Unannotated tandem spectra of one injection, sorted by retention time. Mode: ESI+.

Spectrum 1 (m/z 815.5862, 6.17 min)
```text
  mz 184.0728 abund 50
  mz 185.0748 abund 2
  mz 757.5549 abund 3
  mz 770.5699 abund 31
  mz 806.5702 abund 100
  mz 807.5733 abund 92
  mz 808.5782 abund 10
  mz 815.5769 abund 8
```

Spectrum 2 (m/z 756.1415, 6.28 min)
```text
  mz 124.9984 abund 3
  mz 184.0723 abund 100
```

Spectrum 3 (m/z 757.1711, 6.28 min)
```text
  mz 124.9984 abund 2
  mz 184.0721 abund 100
  mz 185.0733 abund 5
  mz 755.5913 abund 8
```

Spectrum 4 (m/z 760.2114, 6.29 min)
```text
  mz 86.0969 abund 2
  mz 124.9993 abund 5
  mz 184.0725 abund 100
  mz 185.0754 abund 31
  mz 186.0771 abund 11
  mz 757.1393 abund 1
  mz 758.1370 abund 5
  mz 758.5626 abund 3
```

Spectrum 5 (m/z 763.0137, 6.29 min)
```text
  mz 124.9991 abund 4
  mz 184.0725 abund 100
  mz 185.0754 abund 35
  mz 186.0763 abund 23
  mz 187.0794 abund 4
  mz 497.3470 abund 2
  mz 498.3446 abund 2
  mz 759.5703 abund 10
  mz 760.5740 abund 63
```

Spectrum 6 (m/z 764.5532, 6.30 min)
```text
  mz 184.0724 abund 3
  mz 185.0758 abund 1
  mz 186.0768 abund 2
  mz 327.2871 abund 1
  mz 579.5338 abund 80
  mz 623.5031 abund 100
  mz 760.5770 abund 2
  mz 762.5792 abund 26
```

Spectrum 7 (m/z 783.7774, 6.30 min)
```text
  mz 86.0971 abund 3
  mz 124.9992 abund 8
  mz 184.0723 abund 100
  mz 184.8499 abund 2
  mz 184.8642 abund 2
  mz 184.9597 abund 6
  mz 185.0748 abund 35
  mz 186.0766 abund 2
  mz 496.3383 abund 2
  mz 497.3415 abund 2
  mz 579.5317 abund 1
  mz 623.4982 abund 2
  mz 764.5255 abund 2
  mz 781.0627 abund 14
```

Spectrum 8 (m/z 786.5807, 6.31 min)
```text
  mz 124.9989 abund 1
  mz 184.0723 abund 33
  mz 185.0753 abund 11
  mz 186.0768 abund 5
  mz 187.0792 abund 1
  mz 497.3393 abund 1
  mz 783.5698 abund 17
  mz 784.0567 abund 1
  mz 784.5766 abund 1
  mz 786.5832 abund 100
```

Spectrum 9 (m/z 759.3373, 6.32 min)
```text
  mz 86.0976 abund 5
  mz 124.9996 abund 11
  mz 184.0727 abund 100
  mz 184.8507 abund 3
  mz 184.8634 abund 5
  mz 184.9594 abund 8
  mz 185.0748 abund 30
  mz 185.7847 abund 2
  mz 185.9703 abund 2
  mz 186.1307 abund 2
  mz 496.3384 abund 4
  mz 497.3427 abund 4
  mz 576.5051 abund 2
  mz 757.1415 abund 19
```

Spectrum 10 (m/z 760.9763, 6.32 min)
```text
  mz 86.0971 abund 2
  mz 124.9993 abund 4
  mz 184.0727 abund 100
  mz 185.0758 abund 34
  mz 186.0773 abund 14
  mz 758.1390 abund 4
```

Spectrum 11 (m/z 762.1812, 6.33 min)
```text
  mz 124.9989 abund 3
  mz 184.0731 abund 100
  mz 185.0760 abund 38
  mz 186.0774 abund 28
  mz 187.0800 abund 5
  mz 760.5757 abund 33
```

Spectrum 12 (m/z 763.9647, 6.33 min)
```text
  mz 184.0728 abund 22
  mz 185.0756 abund 11
  mz 186.0774 abund 12
  mz 187.0793 abund 3
  mz 253.2526 abund 2
  mz 313.2727 abund 1
  mz 327.2882 abund 1
  mz 340.2842 abund 1
  mz 579.5350 abund 92
  mz 623.5040 abund 100
  mz 761.5801 abund 48
  mz 762.0750 abund 1
```

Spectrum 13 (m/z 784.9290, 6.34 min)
```text
  mz 86.0972 abund 2
  mz 124.9996 abund 4
  mz 184.0734 abund 100
  mz 185.0761 abund 20
  mz 186.0776 abund 6
  mz 579.5297 abund 2
  mz 623.5007 abund 2
  mz 764.5296 abund 1
  mz 782.0680 abund 5
```

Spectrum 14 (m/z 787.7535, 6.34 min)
```text
  mz 124.9993 abund 3
  mz 184.0730 abund 100
  mz 185.0758 abund 22
  mz 186.0772 abund 13
  mz 187.0798 abund 2
  mz 782.5724 abund 3
  mz 784.5815 abund 67
  mz 785.5863 abund 13
```

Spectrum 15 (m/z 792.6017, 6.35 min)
```text
  mz 184.0727 abund 50
  mz 185.0760 abund 3
  mz 650.5227 abund 1
  mz 651.5266 abund 7
  mz 758.5698 abund 40
  mz 759.5726 abund 32
  mz 760.5772 abund 5
  mz 782.5692 abund 5
  mz 783.5729 abund 5
  mz 784.5836 abund 8
  mz 785.5891 abund 4
  mz 786.5911 abund 2
  mz 787.5934 abund 45
  mz 792.5917 abund 100
```

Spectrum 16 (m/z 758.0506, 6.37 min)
```text
  mz 86.0972 abund 4
  mz 124.9995 abund 10
  mz 184.0726 abund 100
  mz 184.8508 abund 4
  mz 184.8622 abund 7
  mz 184.9591 abund 10
  mz 185.0648 abund 9
  mz 185.1667 abund 8
  mz 186.0068 abund 2
  mz 478.3285 abund 3
  mz 496.3397 abund 9
  mz 502.3287 abund 3
  mz 575.5020 abund 4
  mz 756.1424 abund 25
```

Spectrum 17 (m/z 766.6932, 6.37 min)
```text
  mz 124.9999 abund 2
  mz 184.0733 abund 45
  mz 496.3391 abund 1
  mz 575.5060 abund 1
  mz 579.5358 abund 1
  mz 580.5379 abund 5
  mz 581.5414 abund 5
  mz 625.5135 abund 6
  mz 758.5705 abund 100
  mz 759.5750 abund 3
```

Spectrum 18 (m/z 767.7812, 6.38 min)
```text
  mz 184.0730 abund 21
  mz 185.0761 abund 1
  mz 327.2887 abund 2
  mz 579.5356 abund 100
  mz 580.5394 abund 2
  mz 581.5411 abund 2
  mz 582.5461 abund 1
  mz 625.5153 abund 1
  mz 626.5176 abund 2
  mz 751.5486 abund 6
  mz 758.5715 abund 68
  mz 759.5742 abund 57
  mz 760.5775 abund 8
```

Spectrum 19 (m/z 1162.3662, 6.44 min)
```text
  mz 184.0725 abund 15
  mz 185.0760 abund 4
  mz 186.0777 abund 3
  mz 758.5703 abund 25
  mz 759.5726 abund 9
  mz 780.5543 abund 7
  mz 781.5574 abund 6
  mz 782.5685 abund 8
  mz 784.5850 abund 12
  mz 785.5928 abund 4
  mz 806.5642 abund 4
  mz 807.5724 abund 4
  mz 808.5846 abund 7
  mz 811.5946 abund 100
```

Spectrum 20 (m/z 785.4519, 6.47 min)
```text
  mz 86.0975 abund 3
  mz 124.9997 abund 7
  mz 184.0730 abund 100
  mz 184.8506 abund 3
  mz 184.8651 abund 2
  mz 184.9604 abund 6
  mz 185.0755 abund 30
  mz 185.9268 abund 2
  mz 186.8648 abund 1
  mz 522.3553 abund 2
  mz 523.3583 abund 3
  mz 602.5208 abund 2
  mz 783.0747 abund 16
```

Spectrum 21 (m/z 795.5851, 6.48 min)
```text
  mz 184.0728 abund 11
  mz 185.0759 abund 2
  mz 579.5355 abund 100
  mz 606.5538 abund 1
  mz 623.4999 abund 2
  mz 747.4950 abund 2
  mz 778.5596 abund 13
  mz 784.5847 abund 15
  mz 785.5878 abund 11
  mz 795.5825 abund 10
```

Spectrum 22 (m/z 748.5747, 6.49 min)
```text
  mz 124.9998 abund 1
  mz 184.0733 abund 35
  mz 185.0762 abund 5
  mz 186.0779 abund 2
  mz 361.2752 abund 1
  mz 385.2744 abund 1
  mz 607.5079 abund 1
  mz 746.5710 abund 42
  mz 748.5780 abund 100
```

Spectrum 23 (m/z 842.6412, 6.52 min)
```text
  mz 184.0732 abund 27
  mz 759.5740 abund 1
  mz 784.5865 abund 100
  mz 834.6010 abund 36
  mz 842.6328 abund 41
```

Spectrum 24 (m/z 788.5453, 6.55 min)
```text
  mz 184.0732 abund 96
  mz 185.0762 abund 27
  mz 186.0778 abund 25
  mz 187.0806 abund 5
  mz 782.5697 abund 100
  mz 786.0696 abund 5
```

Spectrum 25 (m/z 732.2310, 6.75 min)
```text
  mz 184.0725 abund 29
  mz 266.2843 abund 2
  mz 361.2777 abund 13
  mz 364.2622 abund 10
  mz 484.2780 abund 2
  mz 583.5045 abund 5
  mz 589.5202 abund 100
  mz 590.5147 abund 4
  mz 591.5170 abund 5
  mz 591.5366 abund 3
  mz 706.4991 abund 4
  mz 724.5275 abund 56
  mz 730.5399 abund 46
  mz 730.5958 abund 2
```

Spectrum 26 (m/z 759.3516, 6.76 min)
```text
  mz 125.0003 abund 2
  mz 184.0733 abund 100
  mz 185.0757 abund 8
  mz 757.1489 abund 2
```

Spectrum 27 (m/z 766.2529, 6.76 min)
```text
  mz 184.0730 abund 38
  mz 185.0753 abund 4
  mz 625.5178 abund 13
  mz 758.5697 abund 9
  mz 758.6166 abund 1
  mz 759.5730 abund 100
  mz 760.5839 abund 18
```

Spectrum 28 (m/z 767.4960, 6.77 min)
```text
  mz 184.0728 abund 44
  mz 185.0770 abund 4
  mz 480.3433 abund 2
  mz 580.5439 abund 2
  mz 581.5424 abund 5
  mz 582.5483 abund 2
  mz 625.5204 abund 49
  mz 626.5239 abund 64
  mz 626.5620 abund 3
  mz 707.5157 abund 2
  mz 758.5704 abund 15
  mz 759.5764 abund 100
  mz 760.5907 abund 22
  mz 765.1456 abund 2
```

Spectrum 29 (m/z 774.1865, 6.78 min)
```text
  mz 124.9987 abund 1
  mz 184.0734 abund 63
  mz 185.0766 abund 6
  mz 186.0772 abund 1
  mz 385.2744 abund 5
  mz 390.2758 abund 3
  mz 627.5297 abund 7
  mz 633.5225 abund 1
  mz 760.5866 abund 32
  mz 761.5769 abund 1
  mz 766.1455 abund 1
  mz 768.5923 abund 100
  mz 772.1152 abund 1
```

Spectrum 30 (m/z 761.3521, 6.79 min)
```text
  mz 86.0975 abund 4
  mz 124.9999 abund 10
  mz 184.0730 abund 100
  mz 184.8513 abund 3
  mz 184.8643 abund 4
  mz 184.9599 abund 7
  mz 185.0752 abund 29
  mz 496.3405 abund 3
  mz 497.3428 abund 3
  mz 578.5226 abund 2
  mz 758.1495 abund 2
  mz 759.1537 abund 18
  mz 759.6463 abund 1
  mz 761.3554 abund 2
```

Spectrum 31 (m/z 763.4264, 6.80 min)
```text
  mz 124.9997 abund 3
  mz 184.0737 abund 100
  mz 185.0765 abund 34
  mz 186.0779 abund 21
  mz 187.0803 abund 2
  mz 761.1519 abund 4
  mz 761.5885 abund 7
```

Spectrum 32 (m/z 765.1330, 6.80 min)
```text
  mz 125.0005 abund 1
  mz 184.0733 abund 40
  mz 185.0767 abund 18
  mz 186.0773 abund 16
  mz 187.0813 abund 3
  mz 579.5358 abund 4
  mz 580.5406 abund 6
  mz 761.1342 abund 1
  mz 762.5949 abund 7
  mz 763.5957 abund 100
```

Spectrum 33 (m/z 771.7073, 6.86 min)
```text
  mz 184.0730 abund 100
  mz 185.0763 abund 11
  mz 577.5197 abund 2
  mz 599.5004 abund 6
  mz 630.5492 abund 3
  mz 723.4949 abund 8
  mz 748.5869 abund 14
  mz 760.5855 abund 52
  mz 761.5898 abund 11
  mz 769.1416 abund 3
```

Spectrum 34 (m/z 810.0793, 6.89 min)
```text
  mz 86.0974 abund 3
  mz 124.9995 abund 8
  mz 184.0727 abund 100
  mz 184.8507 abund 3
  mz 184.8629 abund 4
  mz 184.9597 abund 7
  mz 185.0656 abund 6
  mz 185.1669 abund 5
  mz 506.3595 abund 2
  mz 524.3709 abund 6
  mz 526.3283 abund 3
  mz 627.5319 abund 2
  mz 786.6028 abund 2
  mz 808.0062 abund 22
```

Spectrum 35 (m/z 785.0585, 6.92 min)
```text
  mz 124.9990 abund 2
  mz 184.0726 abund 67
  mz 185.0760 abund 4
  mz 577.5185 abund 100
  mz 718.5393 abund 41
  mz 724.4852 abund 1
  mz 760.5898 abund 2
  mz 761.5953 abund 2
  mz 782.5701 abund 2
  mz 783.1041 abund 1
```

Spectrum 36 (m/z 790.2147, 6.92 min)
```text
  mz 124.9991 abund 3
  mz 184.0728 abund 100
  mz 185.0757 abund 35
  mz 186.0772 abund 30
  mz 187.0807 abund 5
  mz 577.5246 abund 2
  mz 784.5845 abund 20
  mz 785.5882 abund 28
  mz 786.6002 abund 13
  mz 787.6064 abund 2
```

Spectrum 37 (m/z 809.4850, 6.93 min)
```text
  mz 124.9991 abund 2
  mz 184.0729 abund 100
  mz 185.0763 abund 4
  mz 186.0765 abund 2
  mz 604.5405 abund 2
  mz 625.5167 abund 2
  mz 626.5187 abund 7
  mz 749.5128 abund 3
  mz 750.5129 abund 10
  mz 773.5054 abund 2
  mz 786.6022 abund 12
  mz 787.6034 abund 3
  mz 789.6102 abund 22
  mz 790.6121 abund 34
```

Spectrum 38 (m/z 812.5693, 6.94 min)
```text
  mz 124.9994 abund 3
  mz 184.0729 abund 100
  mz 185.0759 abund 32
  mz 186.0775 abund 11
  mz 810.0037 abund 8
```

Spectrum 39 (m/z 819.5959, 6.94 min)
```text
  mz 124.9989 abund 2
  mz 184.0728 abund 57
  mz 185.0758 abund 12
  mz 186.0768 abund 5
  mz 678.5516 abund 4
  mz 761.5829 abund 2
  mz 786.6023 abund 4
  mz 810.6006 abund 51
  mz 811.6048 abund 54
  mz 812.6080 abund 100
  mz 819.6072 abund 10
```

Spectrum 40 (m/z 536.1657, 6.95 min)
```text
  mz 149.0445 abund 8
  mz 167.0555 abund 9
  mz 223.0637 abund 3
  mz 225.0424 abund 3
  mz 239.0941 abund 6
  mz 281.0517 abund 12
  mz 283.0307 abund 4
  mz 299.0622 abund 96
  mz 344.9768 abund 14
  mz 359.0292 abund 11
  mz 415.0385 abund 24
  mz 503.1096 abund 33
  mz 519.1392 abund 25
  mz 536.1664 abund 100
```

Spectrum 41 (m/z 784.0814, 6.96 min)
```text
  mz 125.0003 abund 2
  mz 184.0729 abund 100
  mz 185.0759 abund 4
  mz 299.0610 abund 10
  mz 300.0623 abund 5
  mz 301.0593 abund 12
  mz 346.9707 abund 3
  mz 361.0273 abund 2
  mz 417.0348 abund 4
  mz 505.1059 abund 8
  mz 520.5052 abund 2
  mz 521.1392 abund 8
  mz 538.1657 abund 25
  mz 782.0696 abund 2
```

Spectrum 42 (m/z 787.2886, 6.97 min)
```text
  mz 86.0975 abund 4
  mz 124.9997 abund 9
  mz 184.0729 abund 100
  mz 184.8512 abund 3
  mz 184.8645 abund 3
  mz 184.9599 abund 6
  mz 185.0751 abund 22
  mz 185.7919 abund 1
  mz 524.3713 abund 3
  mz 525.3745 abund 3
  mz 604.5372 abund 2
  mz 784.0822 abund 2
  mz 784.5867 abund 2
  mz 785.0831 abund 15
```

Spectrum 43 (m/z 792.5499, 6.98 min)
```text
  mz 184.0732 abund 32
  mz 185.0760 abund 11
  mz 186.0768 abund 9
  mz 187.0805 abund 2
  mz 603.5295 abund 1
  mz 607.5609 abund 2
  mz 651.5342 abund 48
  mz 786.5970 abund 1
  mz 788.6021 abund 1
  mz 789.6097 abund 100
  mz 792.5547 abund 59
```

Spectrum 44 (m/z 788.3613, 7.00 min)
```text
  mz 86.0972 abund 2
  mz 124.9996 abund 4
  mz 184.0732 abund 100
  mz 185.0761 abund 38
  mz 186.0776 abund 15
  mz 786.0811 abund 9
```

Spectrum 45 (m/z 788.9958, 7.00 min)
```text
  mz 86.0971 abund 1
  mz 124.9995 abund 3
  mz 184.0733 abund 100
  mz 185.0764 abund 32
  mz 186.0778 abund 12
  mz 786.0806 abund 4
```

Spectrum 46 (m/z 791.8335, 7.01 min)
```text
  mz 124.9997 abund 2
  mz 184.0730 abund 73
  mz 185.0753 abund 29
  mz 186.0775 abund 15
  mz 187.0806 abund 3
  mz 188.0835 abund 1
  mz 611.5817 abund 1
  mz 629.5930 abund 3
  mz 650.5225 abund 2
  mz 651.5336 abund 9
  mz 786.0729 abund 1
  mz 788.6079 abund 100
  mz 789.0833 abund 1
  mz 789.6094 abund 24
```

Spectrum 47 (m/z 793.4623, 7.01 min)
```text
  mz 184.0726 abund 16
  mz 185.0759 abund 4
  mz 186.0770 abund 4
  mz 629.5942 abund 5
  mz 651.5349 abund 15
  mz 652.5396 abund 39
  mz 758.5681 abund 3
  mz 782.5649 abund 3
  mz 786.6066 abund 4
  mz 788.6096 abund 17
  mz 789.6122 abund 3
  mz 790.6160 abund 3
  mz 791.5494 abund 5
  mz 791.6186 abund 100
```

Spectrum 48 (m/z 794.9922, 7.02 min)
```text
  mz 184.0731 abund 27
  mz 652.5395 abund 1
  mz 653.5514 abund 2
  mz 654.5548 abund 2
  mz 786.6037 abund 100
  mz 787.6065 abund 18
```

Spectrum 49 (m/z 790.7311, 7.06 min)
```text
  mz 184.0730 abund 100
  mz 185.0760 abund 35
  mz 186.0772 abund 32
  mz 187.0803 abund 7
  mz 628.5865 abund 5
  mz 649.5177 abund 8
  mz 774.6009 abund 98
  mz 788.0819 abund 5
```

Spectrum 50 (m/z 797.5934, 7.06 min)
```text
  mz 184.0730 abund 100
  mz 185.0764 abund 5
  mz 186.0775 abund 2
  mz 502.3298 abund 2
  mz 603.5336 abund 3
  mz 625.5172 abund 9
  mz 656.5620 abund 3
  mz 749.5103 abund 11
  mz 779.6484 abund 2
  mz 786.6018 abund 84
  mz 787.6077 abund 14
  mz 788.6081 abund 2
  mz 789.6163 abund 2
  mz 790.6134 abund 63
```

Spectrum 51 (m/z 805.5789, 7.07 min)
```text
  mz 184.0730 abund 28
  mz 443.2522 abund 2
  mz 502.3286 abund 18
  mz 506.3596 abund 16
  mz 603.5347 abund 10
  mz 625.5137 abund 6
  mz 664.2640 abund 3
  mz 664.5700 abund 2
  mz 749.5102 abund 8
  mz 765.4753 abund 3
  mz 786.6008 abund 33
  mz 787.6064 abund 6
  mz 797.6473 abund 100
  mz 805.5674 abund 33
```

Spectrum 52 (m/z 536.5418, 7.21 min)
```text
  mz 252.2698 abund 7
  mz 253.2697 abund 12
  mz 254.2756 abund 5
  mz 264.2667 abund 53
  mz 265.2715 abund 100
  mz 266.2745 abund 57
  mz 271.2774 abund 3
  mz 282.2810 abund 9
  mz 283.2818 abund 18
  mz 284.2864 abund 12
  mz 299.0657 abund 3
  mz 506.5240 abund 7
  mz 518.5262 abund 25
  mz 534.8016 abund 7
```

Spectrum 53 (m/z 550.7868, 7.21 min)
```text
  mz 252.2643 abund 3
  mz 253.2709 abund 5
  mz 264.2667 abund 34
  mz 265.2715 abund 52
  mz 266.2747 abund 26
  mz 271.2728 abund 2
  mz 282.2814 abund 4
  mz 283.2861 abund 8
  mz 284.2852 abund 6
  mz 506.5123 abund 5
  mz 518.5201 abund 10
  mz 535.5363 abund 2
  mz 536.1734 abund 2
  mz 536.5301 abund 100
```

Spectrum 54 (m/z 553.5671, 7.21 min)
```text
  mz 252.2681 abund 6
  mz 253.2714 abund 5
  mz 264.2686 abund 56
  mz 265.2720 abund 59
  mz 270.2781 abund 1
  mz 271.2824 abund 1
  mz 282.2791 abund 8
  mz 283.2824 abund 8
  mz 505.5165 abund 4
  mz 517.5172 abund 16
  mz 533.8163 abund 1
  mz 534.5234 abund 2
  mz 535.5269 abund 100
  mz 536.5302 abund 1
```

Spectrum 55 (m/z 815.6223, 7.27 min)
```text
  mz 184.0731 abund 15
  mz 185.0765 abund 4
  mz 186.0770 abund 2
  mz 653.5504 abund 10
  mz 794.6053 abund 19
  mz 800.6165 abund 1
  mz 812.6227 abund 1
  mz 815.6301 abund 100
```

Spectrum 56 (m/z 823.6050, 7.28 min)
```text
  mz 184.0731 abund 97
  mz 185.0762 abund 15
  mz 618.5596 abund 4
  mz 640.5367 abund 16
  mz 764.5316 abund 22
  mz 765.6091 abund 8
  mz 812.6158 abund 4
  mz 815.6274 abund 100
  mz 820.9974 abund 5
```

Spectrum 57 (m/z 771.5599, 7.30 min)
```text
  mz 125.0002 abund 2
  mz 184.0733 abund 100
  mz 185.0763 abund 10
  mz 502.3318 abund 2
  mz 629.5477 abund 4
  mz 629.5756 abund 1
  mz 630.5547 abund 69
  mz 761.5861 abund 77
  mz 762.6022 abund 100
  mz 763.6037 abund 9
  mz 769.1282 abund 1
```

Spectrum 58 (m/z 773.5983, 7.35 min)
```text
  mz 124.9990 abund 2
  mz 184.0728 abund 100
  mz 185.0758 abund 8
  mz 762.6042 abund 12
  mz 763.5966 abund 2
  mz 771.1729 abund 2
```

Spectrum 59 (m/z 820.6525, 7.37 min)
```text
  mz 124.9993 abund 2
  mz 184.0734 abund 80
  mz 610.5881 abund 1
  mz 628.5361 abund 2
  mz 679.5648 abund 2
  mz 752.5284 abund 2
  mz 760.5150 abund 1
  mz 761.5375 abund 1
  mz 762.6008 abund 100
  mz 793.6616 abund 3
  mz 807.6390 abund 1
  mz 811.6697 abund 41
  mz 812.6163 abund 1
```

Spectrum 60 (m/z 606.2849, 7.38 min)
```text
  mz 215.1424 abund 13
  mz 216.1457 abund 11
  mz 223.0515 abund 36
  mz 224.0546 abund 17
  mz 271.2051 abund 27
  mz 272.2090 abund 35
  mz 279.1147 abund 100
  mz 280.1179 abund 79
  mz 297.1249 abund 14
  mz 298.1279 abund 11
  mz 335.1771 abund 55
  mz 336.1808 abund 68
  mz 494.1938 abund 15
  mz 550.2554 abund 25
```

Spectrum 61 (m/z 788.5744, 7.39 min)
```text
  mz 86.0974 abund 3
  mz 124.9994 abund 8
  mz 184.0725 abund 100
  mz 184.8508 abund 3
  mz 184.8625 abund 4
  mz 184.9595 abund 7
  mz 185.0672 abund 8
  mz 185.1669 abund 5
  mz 504.3441 abund 2
  mz 506.3598 abund 2
  mz 524.3704 abund 6
  mz 605.5486 abund 3
  mz 786.0924 abund 21
```

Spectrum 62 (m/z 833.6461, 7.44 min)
```text
  mz 184.0727 abund 2
  mz 337.2741 abund 5
  mz 392.2925 abund 3
  mz 587.5408 abund 2
  mz 650.5188 abund 1
  mz 650.5867 abund 13
  mz 728.5612 abund 9
  mz 774.5798 abund 20
  mz 788.6178 abund 1
  mz 830.9722 abund 1
  mz 833.6536 abund 100
```

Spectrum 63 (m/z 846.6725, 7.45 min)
```text
  mz 184.0733 abund 11
  mz 774.5803 abund 1
  mz 788.6203 abund 100
  mz 833.6544 abund 5
  mz 846.6707 abund 19
```

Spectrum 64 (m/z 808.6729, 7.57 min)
```text
  mz 184.0730 abund 41
  mz 262.2521 abund 8
  mz 264.2685 abund 18
  mz 282.2782 abund 2
  mz 603.5346 abund 3
  mz 610.5928 abund 12
  mz 612.6063 abund 2
  mz 625.5157 abund 13
  mz 628.6022 abund 44
  mz 646.6132 abund 6
  mz 667.5724 abund 3
  mz 749.5089 abund 17
  mz 790.6563 abund 100
  mz 799.6664 abund 57
```

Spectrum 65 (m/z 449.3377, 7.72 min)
```text
  mz 59.0617 abund 48
  mz 149.0240 abund 9
  mz 149.0940 abund 4
  mz 163.1088 abund 7
  mz 165.0898 abund 22
  mz 175.1100 abund 3
  mz 177.0913 abund 6
  mz 275.1971 abund 3
  mz 391.2843 abund 17
  mz 429.2541 abund 3
  mz 429.3140 abund 3
  mz 429.3730 abund 100
  mz 429.4057 abund 6
  mz 449.3437 abund 26
```

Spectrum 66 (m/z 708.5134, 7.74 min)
```text
  mz 439.2064 abund 3
  mz 495.2664 abund 10
  mz 497.2723 abund 3
  mz 551.3281 abund 16
  mz 567.5587 abund 5
  mz 601.5198 abund 3
  mz 607.3870 abund 30
  mz 609.3932 abund 3
  mz 643.5257 abund 3
  mz 663.4537 abund 58
  mz 665.4602 abund 7
  mz 665.5120 abund 12
  mz 685.4374 abund 70
  mz 708.5142 abund 100
```

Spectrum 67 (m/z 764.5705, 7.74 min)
```text
  mz 102.1269 abund 6
  mz 184.0733 abund 22
  mz 185.0745 abund 8
  mz 495.2641 abund 5
  mz 551.3232 abund 6
  mz 579.5374 abund 16
  mz 607.3911 abund 8
  mz 609.5446 abund 3
  mz 623.5786 abund 3
  mz 663.4546 abund 18
  mz 685.4351 abund 7
  mz 708.5132 abund 20
  mz 750.5574 abund 100
  mz 750.6312 abund 28
```

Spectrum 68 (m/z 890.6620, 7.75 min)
```text
  mz 184.0724 abund 19
  mz 641.5438 abund 4
  mz 652.6016 abund 1
  mz 683.5961 abund 1
  mz 765.5385 abund 6
  mz 776.5917 abund 1
  mz 799.6695 abund 17
  mz 813.6825 abund 5
  mz 814.6870 abund 1
  mz 824.6499 abund 100
  mz 825.6785 abund 1
  mz 835.6647 abund 8
  mz 890.6628 abund 32
```

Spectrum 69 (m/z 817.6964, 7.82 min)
```text
  mz 184.0729 abund 18
  mz 185.0757 abund 7
  mz 186.0775 abund 6
  mz 187.0792 abund 1
  mz 385.2732 abund 4
  mz 420.3227 abund 2
  mz 663.5745 abund 1
  mz 758.5735 abund 1
  mz 759.5751 abund 8
  mz 761.5435 abund 1
  mz 787.6733 abund 2
  mz 804.5991 abund 21
  mz 813.6877 abund 1
  mz 817.6952 abund 100
```

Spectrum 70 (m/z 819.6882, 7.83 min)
```text
  mz 184.0723 abund 12
  mz 185.0759 abund 2
  mz 186.0783 abund 1
  mz 586.5854 abund 1
  mz 604.6024 abund 1
  mz 612.6042 abund 1
  mz 630.6148 abund 2
  mz 636.6267 abund 4
  mz 759.5718 abund 3
  mz 760.6223 abund 12
  mz 761.5901 abund 11
  mz 799.6807 abund 1
  mz 817.6964 abund 37
  mz 819.6909 abund 100
```

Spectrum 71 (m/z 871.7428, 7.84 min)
```text
  mz 184.0729 abund 16
  mz 813.6861 abund 100
  mz 819.6710 abund 5
  mz 871.7380 abund 13
```

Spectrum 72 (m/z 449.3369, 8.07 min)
```text
  mz 59.0620 abund 100
  mz 147.1137 abund 1
  mz 369.2494 abund 1
  mz 369.2874 abund 3
  mz 369.3516 abund 11
  mz 449.3396 abund 43
```

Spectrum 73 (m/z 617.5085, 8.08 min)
```text
  mz 313.2735 abund 11
  mz 339.2901 abund 12
  mz 558.1676 abund 2
  mz 577.5199 abund 41
  mz 595.5251 abund 2
  mz 612.5211 abund 1
  mz 612.5576 abund 9
  mz 615.5300 abund 1
  mz 617.5123 abund 100
```

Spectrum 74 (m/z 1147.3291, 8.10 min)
```text
  mz 184.0731 abund 2
  mz 355.0717 abund 2
  mz 371.1006 abund 2
  mz 372.1018 abund 1
  mz 429.0853 abund 2
  mz 445.1212 abund 1
  mz 633.5815 abund 2
  mz 655.5701 abund 7
  mz 760.5778 abund 3
  mz 779.5590 abund 10
  mz 779.6073 abund 2
  mz 838.6324 abund 100
  mz 1112.2898 abund 2
  mz 1147.3282 abund 21
```

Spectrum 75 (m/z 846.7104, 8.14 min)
```text
  mz 184.0722 abund 19
  mz 641.5838 abund 1
  mz 648.6304 abund 2
  mz 663.5614 abund 2
  mz 666.6399 abund 6
  mz 684.6484 abund 15
  mz 705.6169 abund 1
  mz 759.5699 abund 2
  mz 787.5068 abund 1
  mz 787.5601 abund 10
  mz 788.6143 abund 17
  mz 801.6841 abund 3
  mz 809.6826 abund 1
  mz 827.6943 abund 100
```

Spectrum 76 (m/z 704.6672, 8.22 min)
```text
  mz 59.0616 abund 2
  mz 262.2532 abund 3
  mz 264.2678 abund 2
  mz 370.3567 abund 2
  mz 553.4586 abund 3
  mz 576.5372 abund 2
  mz 589.5366 abund 4
  mz 610.5994 abund 2
  mz 628.6018 abund 15
  mz 646.5625 abund 2
  mz 646.6199 abund 7
  mz 650.6380 abund 6
  mz 668.5955 abund 100
  mz 704.6700 abund 7
```

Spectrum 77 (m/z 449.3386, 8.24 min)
```text
  mz 59.0617 abund 100
  mz 59.0873 abund 3
  mz 149.0246 abund 11
  mz 313.1740 abund 2
  mz 313.2061 abund 2
  mz 313.2282 abund 6
  mz 449.3332 abund 28
```

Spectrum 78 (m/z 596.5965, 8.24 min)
```text
  mz 245.2276 abund 1
  mz 263.2342 abund 5
  mz 337.2755 abund 14
  mz 339.2880 abund 4
  mz 369.3532 abund 4
  mz 449.2578 abund 1
  mz 449.3359 abund 4
  mz 561.5238 abund 25
  mz 569.3651 abund 2
  mz 569.3967 abund 2
  mz 569.4327 abund 100
  mz 578.5943 abund 13
  mz 579.5349 abund 16
  mz 596.5975 abund 12
```

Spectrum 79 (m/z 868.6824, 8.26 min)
```text
  mz 184.0727 abund 24
  mz 668.6589 abund 1
  mz 808.5806 abund 1
  mz 810.6027 abund 2
  mz 830.5599 abund 1
  mz 830.5981 abund 1
  mz 830.6557 abund 2
  mz 842.6644 abund 75
  mz 868.6790 abund 100
```

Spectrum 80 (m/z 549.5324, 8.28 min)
```text
  mz 107.0493 abund 10
  mz 108.0528 abund 3
  mz 149.0595 abund 35
  mz 150.0627 abund 12
  mz 163.1112 abund 5
  mz 164.1147 abund 2
  mz 167.0700 abund 19
  mz 168.0736 abund 6
  mz 205.1226 abund 3
  mz 419.3528 abund 24
  mz 420.3567 abund 75
  mz 475.4151 abund 15
  mz 476.4196 abund 100
  mz 532.4811 abund 13
```

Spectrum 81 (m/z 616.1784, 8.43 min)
```text
  mz 147.0452 abund 13
  mz 165.0546 abund 22
  mz 203.1064 abund 13
  mz 221.1161 abund 25
  mz 259.1693 abund 35
  mz 277.1783 abund 5
  mz 328.2993 abund 3
  mz 473.3991 abund 15
  mz 529.3754 abund 4
  mz 529.4628 abund 86
  mz 557.1633 abund 14
  mz 580.5338 abund 3
  mz 581.5486 abund 2
  mz 616.1760 abund 100
```

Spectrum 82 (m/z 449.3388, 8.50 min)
```text
  mz 59.0623 abund 100
  mz 165.0916 abund 20
  mz 201.1304 abund 3
  mz 205.1198 abund 6
  mz 331.2815 abund 3
  mz 383.3317 abund 73
  mz 383.3678 abund 8
  mz 401.3442 abund 4
  mz 429.2112 abund 7
  mz 429.2426 abund 9
  mz 429.2615 abund 3
  mz 429.3156 abund 4
  mz 429.3775 abund 75
  mz 449.3409 abund 35
```

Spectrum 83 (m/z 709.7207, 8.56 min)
```text
  mz 88.1121 abund 23
  mz 264.2684 abund 29
  mz 579.5382 abund 9
  mz 604.6000 abund 14
  mz 612.6097 abund 13
  mz 622.6126 abund 7
  mz 630.6201 abund 100
  mz 632.6217 abund 5
  mz 636.6217 abund 7
  mz 648.6267 abund 33
  mz 654.6372 abund 36
  mz 693.5891 abund 5
  mz 693.6840 abund 9
  mz 709.7142 abund 87
```

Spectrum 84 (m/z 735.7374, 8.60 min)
```text
  mz 88.1124 abund 30
  mz 184.0716 abund 14
  mz 337.2727 abund 10
  mz 339.2903 abund 17
  mz 367.3199 abund 20
  mz 369.3370 abund 20
  mz 534.5161 abund 6
  mz 630.6145 abund 22
  mz 631.5688 abund 69
  mz 648.6296 abund 10
  mz 649.5640 abund 6
  mz 666.5667 abund 7
  mz 666.6119 abund 50
  mz 735.7336 abund 100
```

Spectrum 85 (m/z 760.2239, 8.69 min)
```text
  mz 184.0724 abund 100
  mz 185.0756 abund 4
  mz 299.0608 abund 3
  mz 300.0658 abund 3
  mz 361.0314 abund 2
  mz 505.1078 abund 3
  mz 519.2057 abund 2
  mz 619.6048 abund 3
  mz 631.3269 abund 4
  mz 665.4838 abund 3
  mz 665.5662 abund 5
  mz 665.6202 abund 6
  mz 760.2204 abund 55
```

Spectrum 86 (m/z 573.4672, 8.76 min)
```text
  mz 59.0619 abund 100
  mz 149.0214 abund 21
  mz 149.0354 abund 3
  mz 149.1281 abund 3
  mz 205.0873 abund 14
  mz 235.2148 abund 2
  mz 313.1191 abund 4
  mz 313.1503 abund 2
  mz 313.2130 abund 22
  mz 313.2253 abund 6
  mz 313.2365 abund 4
  mz 313.2615 abund 8
  mz 556.5405 abund 11
  mz 573.4658 abund 83
```

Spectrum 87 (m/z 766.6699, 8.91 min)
```text
  mz 88.1120 abund 16
  mz 184.0722 abund 4
  mz 264.2669 abund 4
  mz 579.5320 abund 12
  mz 632.6271 abund 13
  mz 650.6272 abund 4
  mz 701.5502 abund 38
  mz 702.5712 abund 4
  mz 706.5013 abund 5
  mz 720.6060 abund 10
  mz 737.5429 abund 3
  mz 737.6188 abund 100
  mz 737.7504 abund 75
  mz 766.6708 abund 74
```

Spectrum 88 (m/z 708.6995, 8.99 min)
```text
  mz 59.0617 abund 13
  mz 264.2677 abund 1
  mz 409.3295 abund 1
  mz 411.3463 abund 3
  mz 435.3478 abund 2
  mz 575.5034 abund 2
  mz 603.5367 abund 1
  mz 607.3907 abund 1
  mz 632.6333 abund 3
  mz 650.6419 abund 1
  mz 663.4529 abund 1
  mz 672.6269 abund 44
  mz 706.4225 abund 1
  mz 708.6974 abund 100
```

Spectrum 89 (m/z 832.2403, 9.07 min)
```text
  mz 184.0732 abund 3
  mz 239.0947 abund 4
  mz 299.0621 abund 7
  mz 355.0707 abund 21
  mz 359.0279 abund 2
  mz 373.0811 abund 1
  mz 415.0388 abund 2
  mz 429.0897 abund 4
  mz 478.3909 abund 7
  mz 503.1088 abund 4
  mz 577.1281 abund 2
  mz 649.5181 abund 2
  mz 773.5089 abund 3
  mz 832.2433 abund 100
```

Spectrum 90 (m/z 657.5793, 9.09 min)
```text
  mz 263.2360 abund 1
  mz 266.2853 abund 2
  mz 284.2946 abund 4
  mz 302.3074 abund 1
  mz 337.2737 abund 8
  mz 368.3898 abund 3
  mz 616.6368 abund 2
  mz 617.5865 abund 12
  mz 634.6483 abund 34
  mz 635.5974 abund 5
  mz 647.4606 abund 7
  mz 652.6607 abund 22
  mz 655.4824 abund 1
  mz 657.5810 abund 100
```

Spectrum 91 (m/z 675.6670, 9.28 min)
```text
  mz 281.2840 abund 3
  mz 360.3511 abund 61
  mz 638.5823 abund 7
  mz 640.6265 abund 100
  mz 641.6931 abund 25
  mz 641.9127 abund 9
  mz 642.0691 abund 9
  mz 642.1098 abund 11
  mz 642.2772 abund 29
  mz 642.4755 abund 23
  mz 642.6663 abund 19
  mz 642.8777 abund 12
  mz 658.6392 abund 8
  mz 675.6642 abund 10
```

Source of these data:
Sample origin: Mus musculus
Material: plasma
Time: 10 months
Treatment: maternal Western high-fat diet, no BPA
Study: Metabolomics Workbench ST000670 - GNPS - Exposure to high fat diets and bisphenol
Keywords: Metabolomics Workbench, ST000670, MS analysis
